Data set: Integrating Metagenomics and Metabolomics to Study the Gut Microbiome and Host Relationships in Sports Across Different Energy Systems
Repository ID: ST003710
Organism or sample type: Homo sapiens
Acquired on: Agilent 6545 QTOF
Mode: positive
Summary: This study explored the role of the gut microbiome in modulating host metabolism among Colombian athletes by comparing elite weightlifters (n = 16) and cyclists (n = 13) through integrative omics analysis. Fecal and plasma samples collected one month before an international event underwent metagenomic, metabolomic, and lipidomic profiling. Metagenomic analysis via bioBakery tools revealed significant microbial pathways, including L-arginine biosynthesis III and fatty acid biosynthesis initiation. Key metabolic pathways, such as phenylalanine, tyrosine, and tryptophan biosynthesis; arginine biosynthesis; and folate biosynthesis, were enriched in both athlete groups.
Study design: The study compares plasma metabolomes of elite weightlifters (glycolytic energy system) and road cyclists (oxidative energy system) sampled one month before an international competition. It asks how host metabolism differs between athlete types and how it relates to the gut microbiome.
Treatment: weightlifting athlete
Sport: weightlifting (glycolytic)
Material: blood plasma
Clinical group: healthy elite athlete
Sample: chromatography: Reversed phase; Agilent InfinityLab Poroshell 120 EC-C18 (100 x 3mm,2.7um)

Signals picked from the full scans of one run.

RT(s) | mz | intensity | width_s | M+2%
993 | 553.392 | 5.1e3 | 12 | -
993 | 547.520 | 4.8e3 | 8 | -
993 | 753.564 | 3.2e3 | 24 | -
993 | 764.597 | 3.1e3 | 30 | -
993 | 920.468 | 2.7e3 | 61 | -
993 | 340.393 | 2.2e3 | 5 | -
993 | 749.543 | 2.1e3 | 5 | -
993 | 842.606 | 1.8e3 | 14 | -
993 | 816.667 | 1.7e3 | 9 | -
993 | 844.574 | 1.6e3 | 10 | -
994 | 920.689 | 4.7e3 | 5 | -
994 | 850.565 | 1.9e3 | 28 | -
994 | 675.508 | 1.7e3 | 11 | -
994 | 419.351 | 1.5e3 | 5 | -
995 | 505.426 | 7.6e3 | 5 | -
995 | 263.237 | 2.5e3 | 25 | -
995 | 547.435 | 2.0e3 | 6 | -
995 | 922.470 | 2.0e3 | 46 | -
995 | 529.425 | 1.5e3 | 5 | -
996 | 210.186 | 5.1e3 | 7 | -
996 | 360.290 | 4.8e3 | 4 | -
996 | 870.651 | 2.2e3 | 18 | -
996 | 121.072 | 1.9e3 | 72 | -
996 | 801.620 | 1.9e3 | 19 | -
996 | 880.333 | 1.7e3 | 8 | -
996 | 802.599 | 1.4e3 | 8 | -
996 | 556.443 | 1.3e3 | 8 | -
997 | 304.229 | 6.8e3 | 4 | -
997 | 876.665 | 6.3e3 | 7 | -
997 | 223.064 | 5.6e3 | 5 | -
997 | 776.579 | 4.7e3 | 50 | -
997 | 686.202 | 4.4e3 | 40 | -
997 | 373.100 | 3.1e3 | 11 | -
997 | 356.071 | 2.3e3 | 6 | -
997 | 446.121 | 2.2e3 | 16 | -
997 | 703.492 | 1.9e3 | 12 | -
997 | 878.481 | 1.6e3 | 6 | -
997 | 942.345 | 1.4e3 | 8 | -
998 | 692.621 | 3.6e3 | 10 | -
998 | 753.569 | 2.8e3 | 12 | -
998 | 830.620 | 2.1e3 | 11 | -
999 | 425.307 | 6.5e3 | 5 | -
999 | 751.570 | 5.0e3 | 38 | -
999 | 748.530 | 4.5e3 | 90 | -
999 | 844.621 | 1.8e3 | 11 | -
999 | 898.461 | 1.7e3 | 47 | -
1000 | 833.643 | 6.3e3 | 24 | -
1000 | 425.364 | 4.6e3 | 24 | -
1000 | 771.574 | 4.4e3 | 16 | -
1000 | 723.510 | 3.6e3 | 106 | -
1000 | 826.623 | 3.5e3 | 33 | -
1000 | 85.101 | 2.7e3 | 19 | -
1000 | 279.094 | 1.9e3 | 12 | -
1000 | 880.663 | 1.5e3 | 9 | -
1001 | 284.332 | 6.2e3 | 148 | -
1001 | 496.422 | 5.0e3 | 14 | -
1001 | 565.568 | 3.8e3 | 32 | -
1001 | 150.027 | 3.0e3 | 14 | -
1001 | 434.326 | 2.4e3 | 5 | -
1001 | 748.604 | 1.9e3 | 6 | -
1002 | 305.304 | 5.5e3 | 148 | -
1002 | 372.102 | 4.6e3 | 5 | -
1002 | 636.593 | 4.6e3 | 8 | -
1002 | 155.071 | 3.9e3 | 17 | -
1002 | 573.450 | 3.0e3 | 56 | -
1002 | 127.148 | 3.0e3 | 17 | -
1002 | 102.092 | 2.5e3 | 39 | -
1002 | 577.513 | 1.5e3 | 9 | -
1002 | 501.378 | 1.5e3 | 7 | -
1003 | 659.465 | 3.1e3 | 4 | -
1003 | 281.212 | 2.3e3 | 9 | -
1003 | 734.607 | 2.3e3 | 9 | -
1003 | 770.680 | 2.1e3 | 9 | -
1003 | 81.070 | 2.1e3 | 18 | -
1003 | 766.694 | 1.9e3 | 14 | -
1004 | 747.609 | 5.6e3 | 179 | -
1004 | 542.427 | 4.2e3 | 119 | -
1004 | 720.554 | 2.6e3 | 20 | -
1004 | 924.347 | 2.0e3 | 16 | -
1005 | 774.598 | 8.6e3 | 161 | -
1005 | 212.237 | 2.3e3 | 9 | -
1005 | 601.480 | 1.4e3 | 6 | -
1006 | 685.204 | 5.2e3 | 38 | -
1006 | 839.635 | 3.4e3 | 179 | -
1006 | 121.029 | 3.3e3 | 24 | -
1006 | 590.451 | 3.0e3 | 21 | -
1006 | 339.366 | 2.3e3 | 12 | -
1006 | 687.202 | 2.2e3 | 35 | -
1006 | 637.454 | 2.1e3 | 6 | -
1006 | 865.527 | 1.6e3 | 13 | -
1007 | 654.604 | 6.8e3 | 7 | -
1007 | 804.593 | 3.9e3 | 9 | -
1007 | 792.668 | 2.4e3 | 5 | -
1007 | 135.117 | 2.2e3 | 33 | -
1008 | 251.201 | 6.2e3 | 4 | -
1008 | 563.430 | 5.7e3 | 6 | -
1008 | 515.372 | 5.6e3 | 4 | -
1008 | 907.497 | 4.4e3 | 88 | -
1008 | 743.608 | 3.8e3 | 21 | -
1008 | 579.461 | 2.2e3 | 4 | -
1008 | 992.743 | 2.1e3 | 12 | -
1008 | 399.251 | 1.8e3 | 40 | -
1008 | 805.621 | 1.7e3 | 8 | -
1008 | 898.610 | 1.5e3 | 17 | -
1009 | 684.204 | 8.1e3 | 44 | -
1009 | 540.448 | 5.9e3 | 10 | -
1009 | 488.395 | 4.1e3 | 7 | -
1009 | 327.253 | 3.6e3 | 6 | -
1009 | 567.419 | 3.1e3 | 5 | -
1009 | 932.508 | 3.0e3 | 95 | -
1009 | 524.441 | 2.8e3 | 9 | -
1009 | 829.612 | 2.2e3 | 22 | -
1009 | 700.600 | 2.1e3 | 9 | -
1009 | 675.510 | 2.0e3 | 9 | -
1009 | 849.545 | 1.9e3 | 9 | -
1009 | 558.461 | 1.8e3 | 9 | -
1009 | 957.353 | 1.6e3 | 6 | -
1010 | 896.452 | 5.0e3 | 64 | -
1010 | 637.502 | 4.7e3 | 5 | -
1010 | 541.451 | 4.4e3 | 7 | -
1010 | 543.403 | 3.9e3 | 12 | -
1010 | 615.518 | 3.6e3 | 10 | -
1010 | 858.653 | 3.2e3 | 9 | -
1010 | 766.652 | 3.0e3 | 17 | -
1010 | 818.512 | 2.4e3 | 21 | -
1010 | 107.086 | 2.2e3 | 20 | -
1011 | 764.594 | 4.3e3 | 15 | -
1011 | 802.584 | 2.6e3 | 6 | -
1011 | 304.318 | 2.5e3 | 6 | -
1011 | 624.595 | 2.3e3 | 4 | -
1011 | 852.249 | 2.2e3 | 8 | -
1011 | 545.407 | 2.2e3 | 10 | -
1011 | 680.618 | 2.2e3 | 7 | -
1011 | 791.624 | 1.9e3 | 18 | -
1011 | 753.588 | 1.7e3 | 10 | -
1012 | 773.625 | 5.7e3 | 27 | -
1012 | 840.486 | 5.0e3 | 66 | -
1012 | 948.467 | 4.9e3 | 36 | -
1012 | 682.488 | 4.5e3 | 26 | -
1012 | 850.253 | 3.2e3 | 13 | -
1012 | 577.520 | 3.1e3 | 6 | -
1012 | 608.394 | 2.7e3 | 37 | -
1012 | 942.677 | 2.2e3 | 39 | -
1012 | 927.668 | 2.1e3 | 16 | -
1012 | 851.498 | 1.7e3 | 8 | -
1013 | 281.248 | 7.0e3 | 8 | -
1013 | 666.465 | 5.4e3 | 23 | -
1013 | 774.545 | 2.9e3 | 28 | -
1013 | 580.499 | 2.7e3 | 6 | -
1013 | 998.289 | 2.6e3 | 80 | -
1013 | 736.570 | 2.3e3 | 4 | -
1013 | 710.520 | 2.3e3 | 11 | -
1013 | 393.322 | 1.9e3 | 12 | -
1013 | 601.438 | 1.7e3 | 7 | -
1014 | 584.475 | 6.3e3 | 10 | -
1014 | 425.400 | 5.7e3 | 4 | -
1014 | 860.504 | 4.8e3 | 75 | -
1014 | 701.411 | 4.0e3 | 24 | -
1014 | 283.263 | 3.5e3 | 8 | -
1014 | 679.482 | 3.3e3 | 166 | -
1014 | 851.252 | 3.3e3 | 9 | -
1014 | 571.411 | 2.7e3 | 7 | -
1014 | 299.259 | 2.5e3 | 6 | -
1014 | 734.613 | 2.3e3 | 7 | -
1014 | 922.468 | 2.0e3 | 13 | -
1014 | 1046.791 | 2.0e3 | 16 | -
1015 | 908.507 | 5.2e3 | 40 | -
1015 | 551.465 | 4.8e3 | 5 | -
1015 | 97.101 | 3.9e3 | 9 | -
1015 | 749.533 | 2.6e3 | 54 | -
1015 | 902.463 | 2.4e3 | 27 | -
1015 | 748.612 | 2.3e3 | 12 | -
1015 | 776.610 | 2.2e3 | 12 | -
1015 | 1059.295 | 1.8e3 | 7 | -
1015 | 803.593 | 1.7e3 | 11 | -
1016 | 837.620 | 7.7e3 | 173 | -
1016 | 607.392 | 6.0e3 | 25 | -
1016 | 630.480 | 4.2e3 | 120 | -
1016 | 547.403 | 3.9e3 | 35 | -
1016 | 233.154 | 2.8e3 | 8 | -
1016 | 212.238 | 2.6e3 | 9 | -
1016 | 69.070 | 2.6e3 | 7 | -
1016 | 589.443 | 2.3e3 | 25 | -
1017 | 401.342 | 5.5e3 | 4 | -
1017 | 671.469 | 3.4e3 | 12 | -
1017 | 1073.309 | 2.8e3 | 66 | -
1017 | 402.359 | 2.4e3 | 74 | -
1017 | 1000.288 | 2.3e3 | 83 | -
1017 | 571.433 | 1.9e3 | 17 | -
1017 | 830.615 | 1.9e3 | 9 | -
1018 | 628.502 | 3.8e3 | 12 | -
1018 | 897.455 | 3.0e3 | 94 | -
1018 | 672.528 | 2.8e3 | 13 | -
1018 | 1054.297 | 2.5e3 | 58 | -
1018 | 600.469 | 2.4e3 | 27 | -
1018 | 740.525 | 2.2e3 | 20 | -
1018 | 721.504 | 2.0e3 | 7 | -
1018 | 177.112 | 1.7e3 | 9 | -
1019 | 569.420 | 7.8e3 | 5 | -
1019 | 463.400 | 5.6e3 | 6 | -
1019 | 586.452 | 4.8e3 | 39 | -
1019 | 1056.295 | 2.4e3 | 21 | -
1019 | 694.496 | 2.4e3 | 13 | -
1019 | 702.413 | 2.3e3 | 17 | -
1019 | 719.537 | 2.2e3 | 40 | -
1019 | 885.512 | 2.0e3 | 10 | -
1019 | 304.333 | 1.9e3 | 57 | -
1019 | 736.542 | 1.7e3 | 9 | -
1020 | 98.984 | 6.0e3 | 11 | -
1020 | 688.501 | 4.1e3 | 5 | -
1020 | 738.572 | 3.4e3 | 19 | -
1020 | 549.449 | 3.0e3 | 9 | -
1020 | 435.363 | 2.3e3 | 11 | -
1020 | 766.696 | 2.1e3 | 11 | -
1020 | 850.607 | 2.0e3 | 40 | -
1020 | 587.448 | 2.0e3 | 19 | -
1020 | 905.477 | 1.6e3 | 11 | -
1020 | 898.612 | 1.6e3 | 6 | -
1021 | 858.496 | 8.2e3 | 78 | -
1021 | 431.353 | 7.2e3 | 9 | -
1021 | 456.348 | 6.1e3 | 4 | 38
1021 | 1037.282 | 3.6e3 | 59 | -
1021 | 773.654 | 3.3e3 | 15 | -
1021 | 228.269 | 3.2e3 | 102 | -
1021 | 950.477 | 2.7e3 | 31 | -
1021 | 721.586 | 2.6e3 | 65 | -
1021 | 878.478 | 2.6e3 | 16 | -
1021 | 835.658 | 2.5e3 | 10 | -
1021 | 578.127 | 2.4e3 | 12 | -
1021 | 849.774 | 2.3e3 | 24 | -
1021 | 620.493 | 2.3e3 | 11 | -
1021 | 695.505 | 2.2e3 | 12 | -
1021 | 920.469 | 1.7e3 | 5 | -
1021 | 844.620 | 1.5e3 | 6 | -
1022 | 177.055 | 7.6e3 | 15 | -
1022 | 741.645 | 5.1e3 | 67 | -
1022 | 163.112 | 3.7e3 | 13 | -
1022 | 429.373 | 3.6e3 | 10 | -
1022 | 541.366 | 3.1e3 | 13 | -
1022 | 416.389 | 2.6e3 | 7 | -
1022 | 279.094 | 2.5e3 | 59 | -
1022 | 898.464 | 2.4e3 | 20 | -
1022 | 850.785 | 2.4e3 | 51 | -
1022 | 826.541 | 2.2e3 | 7 | -
1022 | 910.520 | 2.1e3 | 27 | -
1022 | 719.578 | 2.1e3 | 13 | -
1022 | 699.597 | 2.0e3 | 41 | -
1023 | 862.627 | 8.4e3 | 8 | -
1023 | 564.397 | 6.8e3 | 5 | -
1023 | 549.409 | 6.3e3 | 8 | -
1023 | 338.377 | 4.6e3 | 25 | -
1023 | 107.049 | 4.3e3 | 18 | -
1023 | 502.375 | 3.6e3 | 196 | -
1023 | 884.607 | 3.5e3 | 6 | -
1023 | 155.070 | 3.5e3 | 19 | -
1023 | 696.616 | 3.4e3 | 4 | -
1023 | 694.548 | 2.9e3 | 20 | -
1023 | 1015.770 | 2.7e3 | 51 | -
1023 | 263.237 | 2.6e3 | 25 | -
1023 | 119.086 | 2.6e3 | 37 | -
1023 | 525.394 | 2.4e3 | 9 | -
1023 | 135.044 | 2.3e3 | 12 | -
1023 | 543.402 | 2.1e3 | 15 | -
1024 | 391.357 | 8.2e3 | 7 | -
1024 | 435.348 | 8.0e3 | 7 | -
1024 | 612.520 | 7.5e3 | 5 | -
1024 | 758.222 | 5.3e3 | 49 | -
1024 | 405.374 | 5.1e3 | 13 | -
1024 | 614.182 | 4.3e3 | 19 | -
1024 | 567.456 | 3.1e3 | 5 | -
1024 | 133.101 | 2.1e3 | 12 | -
1024 | 876.801 | 2.0e3 | 64 | -
1025 | 637.160 | 3.3e3 | 6 | -
1025 | 591.431 | 2.8e3 | 5 | -
1025 | 332.351 | 1.8e3 | 8 | -
1026 | 631.165 | 8.1e3 | 5 | -
1026 | 1068.703 | 7.9e3 | 5 | -
1026 | 605.235 | 7.2e3 | 5 | -
1026 | 300.177 | 6.6e3 | 5 | -
1026 | 667.186 | 6.1e3 | 5 | -
1026 | 1070.717 | 6.0e3 | 4 | -
1026 | 253.097 | 4.8e3 | 4 | -
1026 | 271.144 | 4.5e3 | 5 | -
1026 | 227.118 | 4.0e3 | 4 | -
1026 | 642.153 | 3.3e3 | 6 | -
1026 | 577.126 | 3.1e3 | 19 | -
1026 | 135.117 | 2.3e3 | 10 | -
1026 | 123.117 | 1.9e3 | 9 | -
1027 | 1066.687 | 6.7e3 | 4 | -
1027 | 297.242 | 6.5e3 | 8 | -
1027 | 356.071 | 3.8e3 | 22 | -
1027 | 315.254 | 3.8e3 | 4 | -
1027 | 579.124 | 2.0e3 | 7 | -
1027 | 722.591 | 2.0e3 | 12 | -
1028 | 221.085 | 3.3e3 | 20 | -
1028 | 489.415 | 3.1e3 | 4 | -
1028 | 1072.308 | 3.0e3 | 65 | -
1028 | 383.331 | 2.5e3 | 9 | -
1028 | 537.412 | 2.4e3 | 4 | -
1028 | 283.264 | 2.1e3 | 16 | -
1028 | 796.736 | 1.8e3 | 13 | -
1029 | 462.417 | 6.4e3 | 6 | -
1029 | 445.389 | 5.7e3 | 5 | -
1029 | 745.560 | 5.5e3 | 11 | -
1029 | 133.086 | 3.6e3 | 103 | -
1029 | 149.059 | 3.0e3 | 37 | -
1029 | 752.522 | 2.7e3 | 14 | -
1029 | 988.253 | 2.7e3 | 60 | -
1030 | 505.426 | 8.0e3 | 5 | -
1030 | 523.437 | 7.7e3 | 6 | -
1030 | 797.589 | 6.9e3 | 15 | -
1030 | 798.632 | 5.6e3 | 19 | -
1030 | 401.364 | 5.5e3 | 5 | -
1030 | 888.803 | 5.0e3 | 68 | -
1030 | 789.558 | 4.1e3 | 11 | -
1030 | 403.359 | 3.9e3 | 21 | -
1030 | 553.484 | 3.3e3 | 5 | -
1030 | 545.418 | 3.2e3 | 10 | -
1030 | 848.772 | 3.2e3 | 84 | -
1030 | 467.372 | 3.1e3 | 6 | -
1030 | 849.554 | 2.7e3 | 44 | -
1030 | 357.068 | 2.6e3 | 21 | -
1030 | 753.574 | 2.5e3 | 6 | -
1030 | 741.559 | 2.5e3 | 51 | -
1030 | 720.587 | 2.4e3 | 13 | -
1030 | 503.410 | 1.7e3 | 4 | -
1031 | 597.451 | 8.3e3 | 5 | 28
1031 | 565.405 | 8.0e3 | 6 | -
1031 | 814.576 | 4.8e3 | 11 | -
1031 | 711.542 | 4.8e3 | 7 | -
1031 | 764.594 | 3.8e3 | 49 | -
1031 | 1074.307 | 3.3e3 | 67 | -
1031 | 833.647 | 3.2e3 | 43 | -
1031 | 728.524 | 2.9e3 | 80 | -
1031 | 857.586 | 2.6e3 | 20 | -
1031 | 770.684 | 2.4e3 | 14 | -
1031 | 163.148 | 2.3e3 | 6 | -
1031 | 95.086 | 2.2e3 | 18 | -
1031 | 592.495 | 2.2e3 | 4 | -
1031 | 540.446 | 2.0e3 | 10 | -
1031 | 824.771 | 1.8e3 | 12 | -
1031 | 817.623 | 1.7e3 | 9 | -
1032 | 778.576 | 3.8e3 | 89 | -
1032 | 1036.779 | 3.4e3 | 75 | -
1032 | 860.624 | 2.3e3 | 11 | -
1032 | 859.606 | 2.3e3 | 36 | -
1032 | 748.611 | 2.1e3 | 38 | -
1032 | 878.476 | 2.1e3 | 20 | -
1032 | 775.548 | 1.7e3 | 9 | -
1032 | 775.630 | 1.4e3 | 9 | -
1033 | 537.537 | 5.7e3 | 23 | -
1033 | 822.601 | 3.9e3 | 9 | -
1033 | 327.382 | 3.3e3 | 130 | -
1033 | 890.498 | 2.6e3 | 38 | -
1033 | 755.541 | 2.3e3 | 25 | -
1033 | 942.676 | 2.1e3 | 33 | -
1033 | 950.479 | 2.1e3 | 40 | -
1033 | 928.478 | 2.0e3 | 19 | -
1033 | 933.512 | 1.9e3 | 4 | -
1033 | 793.645 | 1.8e3 | 13 | -
1033 | 983.388 | 1.8e3 | 41 | -
1033 | 755.575 | 1.7e3 | 7 | -
1033 | 181.159 | 1.5e3 | 5 | -
1034 | 563.468 | 5.7e3 | 19 | -
1034 | 586.453 | 3.7e3 | 44 | -
1034 | 766.692 | 2.4e3 | 7 | -
1034 | 924.352 | 2.4e3 | 29 | -
1034 | 974.479 | 1.9e3 | 11 | -
1034 | 436.352 | 1.7e3 | 4 | -
1034 | 868.513 | 1.6e3 | 8 | -
1035 | 299.351 | 6.0e3 | 46 | -
1035 | 445.369 | 2.6e3 | 10 | -
1035 | 584.476 | 1.6e3 | 8 | -
1036 | 927.667 | 2.5e3 | 21 | -
1036 | 97.101 | 2.2e3 | 10 | -
1036 | 767.657 | 2.1e3 | 19 | -
1036 | 971.693 | 1.5e3 | 15 | -
1037 | 664.625 | 3.5e3 | 14 | -
1037 | 1055.298 | 2.5e3 | 56 | -
1038 | 773.626 | 4.5e3 | 7 | -
1038 | 564.471 | 2.5e3 | 21 | -
1038 | 298.380 | 2.3e3 | 66 | -
1038 | 840.631 | 1.7e3 | 12 | -
1038 | 571.433 | 1.6e3 | 6 | -
1038 | 753.567 | 1.6e3 | 9 | -
1038 | 628.501 | 1.5e3 | 12 | -
1039 | 778.233 | 7.5e3 | 5 | -
1039 | 850.670 | 2.1e3 | 11 | -
1039 | 538.540 | 2.0e3 | 22 | -
1039 | 898.463 | 2.0e3 | 20 | -
1039 | 942.006 | 1.8e3 | 12 | -
1039 | 885.509 | 1.7e3 | 7 | -
1040 | 279.159 | 6.0e3 | 4 | -
1040 | 1014.766 | 3.0e3 | 42 | -
1040 | 854.657 | 2.3e3 | 18 | -
1041 | 93.034 | 5.1e3 | 4 | -
1041 | 835.662 | 2.1e3 | 26 | -
1041 | 569.478 | 2.0e3 | 7 | -
1041 | 956.683 | 1.3e3 | 12 | -
1041 | 503.378 | 1.2e3 | 4 | -
